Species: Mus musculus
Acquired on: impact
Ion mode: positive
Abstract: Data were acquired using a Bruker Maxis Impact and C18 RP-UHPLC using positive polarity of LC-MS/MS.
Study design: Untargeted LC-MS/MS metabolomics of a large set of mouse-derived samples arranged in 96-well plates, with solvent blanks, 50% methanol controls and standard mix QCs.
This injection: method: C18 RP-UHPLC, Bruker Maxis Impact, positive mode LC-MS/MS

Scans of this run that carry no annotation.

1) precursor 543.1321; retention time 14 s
112.896:6 156.884:2 185.960:7 196.878:5 201.933:58 202.934:4 203.927:6 210.893:5 212.851:6 226.867:5 243.944:6 245.953:5 348.011:3 363.985:33 365.104:94 365.985:4 366.107:13 543.132:100

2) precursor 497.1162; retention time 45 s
124.075:4 130.049:10 131.049:5 136.061:100 137.064:11 142.086:4 155.075:3 159.058:4 175.053:5 177.031:17 259.111:5 260.113:3 261.125:6 293.100:9 335.086:4 348.072:13 428.036:9 437.153:16

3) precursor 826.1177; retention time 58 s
146.057:1 188.070:25 189.073:3 205.097:14 206.100:3 622.029:100 623.030:13 624.034:2

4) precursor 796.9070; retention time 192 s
129.102:14 136.076:9 212.103:8 256.094:11 259.100:11 294.179:15 330.143:9 388.154:13 441.209:10 459.180:26 460.181:8 488.252:9 505.279:37 506.278:16 576.315:10 673.368:32 700.363:14 796.906:100

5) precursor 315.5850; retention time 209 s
76.021:25 84.044:39 104.053:15 116.016:32 120.045:28 126.067:14 130.049:33 132.055:20 142.031:73 144.013:22 154.059:94 155.066:100 156.073:37 157.048:27 162.022:16 168.010:80 218.021:18 229.082:39

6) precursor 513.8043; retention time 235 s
89.060:32 133.087:100 144.074:34 166.088:22 177.112:38 218.097:31 462.267:27

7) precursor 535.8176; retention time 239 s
126.022:11 148.003:100 161.132:4 319.241:7 337.252:17 338.259:4 355.261:7 395.253:7 462.268:19 463.273:6 480.276:11 481.278:5 484.246:16 502.259:28 503.262:6 518.228:10 520.271:18 521.270:4

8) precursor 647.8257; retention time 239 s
84.080:5 102.056:4 136.073:7 199.108:4 227.100:4 516.186:9 518.232:4 534.200:8 536.235:10 552.211:10 554.247:100 554.746:9 555.247:47 556.248:22 557.247:4 570.207:5

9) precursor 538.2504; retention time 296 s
502.244:6 503.246:5 520.240:15 521.247:6 538.250:100

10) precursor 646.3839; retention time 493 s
161.059:22 162.062:3 175.112:5 177.093:4 205.086:4 217.122:100 218.126:17 219.128:2 261.148:58 262.152:10 263.153:2 269.154:3 325.216:98 326.220:24 327.226:3 367.226:7 368.235:2 391.225:2

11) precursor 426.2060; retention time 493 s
175.110:6 309.180:2 322.073:2 325.217:100 326.220:27 327.221:3 338.094:22 339.091:7 340.095:8 341.096:4 342.093:4 358.076:3 395.148:3 397.144:2

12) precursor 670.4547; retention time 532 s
283.271:5 311.297:7 670.456:100

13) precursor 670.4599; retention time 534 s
283.267:4 670.458:100

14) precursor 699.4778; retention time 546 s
171.142:4 313.197:5 384.323:22 401.350:10 665.590:6 699.479:100

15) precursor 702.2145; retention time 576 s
223.064:37 224.062:9 225.042:23 281.050:14 285.009:35 286.011:10 297.083:10 299.062:50 300.061:15 341.018:13 355.070:100 356.071:30 357.065:16 359.028:37 360.028:11 371.103:29 429.089:20 445.122:9
